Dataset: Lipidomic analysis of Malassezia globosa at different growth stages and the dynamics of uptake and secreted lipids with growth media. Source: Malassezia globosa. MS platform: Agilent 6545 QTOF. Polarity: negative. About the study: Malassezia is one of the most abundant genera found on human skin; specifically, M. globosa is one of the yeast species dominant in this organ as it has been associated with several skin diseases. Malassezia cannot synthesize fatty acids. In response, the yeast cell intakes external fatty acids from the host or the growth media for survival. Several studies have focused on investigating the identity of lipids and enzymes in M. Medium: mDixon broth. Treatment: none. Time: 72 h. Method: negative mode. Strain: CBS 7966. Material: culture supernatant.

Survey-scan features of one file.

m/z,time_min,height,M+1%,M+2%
161.003,14.35,1.2e3,-,-
231.013,14.36,1.1e3,-,-
148.008,14.36,1.1e3,-,-
177.001,14.36,9.5e2,-,-
219.029,14.37,1.9e3,-,-
230.014,14.39,1.0e3,-,-
429.304,14.40,1.3e3,-,-
175.873,14.41,8.9e2,-,-
128.002,14.41,1.3e3,-,-
182.988,14.41,1.3e3,-,-
159.021,14.41,1.1e3,-,-
461.311,14.43,2.1e3,-,-
461.330,14.44,1.2e3,-,-
247.026,14.46,9.0e2,-,-
417.324,14.47,1.7e3,-,-
129.003,14.47,1.0e3,-,-
132.923,14.48,2.0e3,-,-
490.319,14.48,9.0e2,-,-
461.332,14.49,9.4e2,-,-
160.008,14.53,1.2e3,-,-
247.024,14.53,1.1e3,-,-
102.005,14.54,9.8e2,-,-
1079.247,14.54,2.0e3,-,-
165.041,14.54,1.3e3,-,-
529.323,14.54,9.5e2,-,-
119.026,14.54,9.4e2,-,-
159.022,14.55,9.9e2,-,-
1167.262,14.56,1.1e3,88,86
263.035,14.56,9.2e2,-,-
223.029,14.56,8.9e2,-,-
239.060,14.56,2.0e3,-,-
1078.250,14.56,1.1e3,-,-
1170.266,14.58,9.2e2,-,-
265.149,14.59,1.1e3,-,-
109.041,14.61,1.2e3,-,-
231.015,14.63,1.0e3,-,-
219.011,14.64,1.2e3,-,-
160.008,14.64,9.8e2,-,-
116.929,14.64,1.5e3,-,-
1033.257,14.64,1.1e3,-,-
128.999,14.65,1.4e3,-,-
159.021,14.65,9.7e2,-,-
429.286,14.66,9.5e2,-,-
1034.260,14.68,1.3e3,91,-
501.307,14.68,1.1e3,-,-
202.998,14.69,1.2e3,-,-
502.324,14.70,9.4e2,-,-
490.316,14.72,9.4e2,-,-
1176.783,14.73,8.9e2,-,-
132.868,14.74,1.5e3,-,-
235.023,14.75,1.2e3,-,-
284.269,14.76,1.1e3,-,-
218.053,14.78,9.5e2,-,-
119.026,14.79,9.0e2,-,-
116.928,14.80,1.5e3,-,-
983.992,14.82,1.0e3,-,-
221.009,14.84,1.0e3,-,-
487.351,14.86,1.1e3,-,-
231.013,14.88,1.1e3,-,-
156.014,14.88,1.4e3,-,-
560.331,14.89,1.1e3,-,-
233.030,14.90,1.1e3,-,-
159.022,14.91,1.0e3,-,-
116.928,14.92,1.3e3,-,-
177.002,14.93,1.1e3,-,-
221.025,14.93,9.6e2,-,-
230.014,14.94,1.3e3,-,-
118.996,14.95,1.2e3,-,-
160.009,14.98,1.2e3,-,-
529.322,14.98,1.1e3,-,-
335.013,14.98,1.1e3,-,-
105.017,15.00,1.4e3,-,-
159.021,15.00,8.9e2,-,-
134.894,15.03,1.2e3,-,-
177.002,15.05,1.3e3,-,-
185.010,15.05,1.2e3,-,-
472.314,15.08,9.1e2,-,-
189.022,15.09,9.9e2,-,-
116.025,15.09,9.1e2,-,-
163.004,15.10,1.8e3,-,-
558.333,15.10,1.6e3,-,-
134.865,15.10,1.5e3,-,-
177.016,15.10,1.4e3,-,-
104.021,15.10,9.4e2,-,-
443.351,15.10,1.2e3,-,-
219.010,15.11,1.2e3,-,-
1028.874,15.11,9.3e2,-,-
337.207,15.11,1.0e3,-,-
102.005,15.11,9.4e2,-,-
989.234,15.11,9.3e2,-,-
139.007,15.12,1.5e3,-,-
746.615,15.13,1.7e3,-,-
112.007,15.13,1.7e3,-,-
251.017,15.13,9.6e2,-,-
729.618,15.14,1.5e3,70,-
429.303,15.14,1.3e3,-,-
415.321,15.14,1.0e3,-,-
565.381,15.14,9.8e2,-,-
990.234,15.14,8.9e2,-,-
231.014,15.14,1.4e3,-,-
284.267,15.14,1.1e3,-,-
156.014,15.15,1.8e3,-,-
230.015,15.15,1.0e3,-,-
217.014,15.15,9.2e2,-,-
239.060,15.15,9.0e2,-,-
607.460,15.15,9.8e2,-,-
161.004,15.16,1.4e3,-,-
223.028,15.16,1.1e3,-,-
1176.784,15.16,9.9e2,-,-
309.175,15.16,9.6e2,-,-
193.011,15.16,9.5e2,-,-
443.319,15.16,9.5e2,-,-
532.320,15.16,1.6e3,-,-
246.026,15.16,1.5e3,-,-
247.025,15.16,1.4e3,-,-
459.316,15.16,1.4e3,-,-
275.018,15.16,1.0e3,-,-
165.041,15.16,9.2e2,-,-
451.294,15.17,1.7e3,-,-
1027.868,15.17,1.1e3,-,-
233.029,15.18,1.4e3,-,-
501.306,15.18,1.2e3,-,-
118.996,15.18,9.6e2,-,-
501.325,15.18,9.1e2,-,-
246.065,15.18,1.1e3,-,-
326.188,15.18,9.2e2,-,-
218.013,15.19,1.5e3,-,-
107.025,15.19,1.1e3,-,-
262.038,15.19,9.9e2,-,-
416.325,15.19,9.6e2,-,-
220.027,15.19,1.3e3,-,-
265.149,15.19,1.1e3,-,-
247.061,15.20,1.2e3,-,-
148.008,15.20,1.9e3,-,-
517.323,15.21,1.4e3,-,-
173.008,15.21,1.1e3,-,-
104.001,15.21,1.2e3,-,-
142.925,15.21,9.4e2,-,-
128.001,15.23,1.2e3,-,-
490.318,15.23,9.9e2,-,-
190.019,15.23,1.5e3,-,-
160.009,15.23,1.2e3,-,-
248.025,15.24,1.8e3,-,-
216.016,15.24,9.6e2,-,-
182.988,15.26,1.5e3,-,-
502.323,15.26,9.3e2,-,-
132.013,15.27,2.1e3,-,-
415.322,15.27,1.2e3,-,-
219.028,15.28,1.8e3,-,-
128.999,15.29,1.5e3,-,-
118.997,15.31,9.9e2,-,-
192.015,15.32,1.1e3,-,-
531.338,15.32,9.5e2,-,-
277.015,15.34,9.0e2,-,-
221.009,15.34,9.7e2,-,-
128.998,15.36,1.5e3,-,-
159.024,15.39,1.1e3,-,-
429.285,15.39,9.6e2,-,-
428.306,15.40,9.9e2,-,-
218.929,15.41,1.9e3,-,-
249.021,15.41,2.3e3,-,-
129.002,15.42,1.1e3,-,-
235.024,15.43,1.3e3,-,-
709.152,15.46,8.9e2,-,-
173.010,15.46,1.1e3,-,-
161.024,15.46,9.6e2,-,-
219.011,15.46,9.0e2,-,-
255.233,15.48,1.0e3,-,-
415.320,15.48,9.1e2,-,-
163.004,15.49,9.7e2,-,-
218.031,15.49,1.6e3,-,-
265.148,15.50,9.7e2,-,-
257.938,15.52,9.8e2,-,-
216.017,15.53,9.8e2,-,-
107.025,15.55,1.1e3,-,-
429.304,15.56,1.1e3,-,-
125.899,15.57,9.6e2,-,-
248.971,15.58,1.9e3,-,-
109.041,15.59,1.1e3,-,-
201.056,15.61,9.6e2,-,-
160.011,15.63,1.2e3,-,-
200.023,15.63,1.1e3,-,-
165.041,15.64,9.7e2,-,-
220.028,15.65,1.1e3,-,-
223.027,15.66,1.4e3,-,-
161.004,15.66,1.3e3,-,-
160.008,15.67,1.1e3,-,-
1242.283,15.67,1.1e3,88,54
239.060,15.67,2.1e3,-,-
218.014,15.70,1.0e3,-,-
174.024,15.71,1.7e3,-,-
247.023,15.73,1.3e3,-,-
501.318,15.73,9.4e2,-,-
223.028,15.74,9.5e2,-,-
221.024,15.74,1.1e3,-,-
175.022,15.75,1.1e3,-,-
1155.265,15.75,1.3e3,71,66
161.005,15.75,1.2e3,-,-
415.323,15.75,1.0e3,-,-
146.012,15.76,2.0e3,-,-
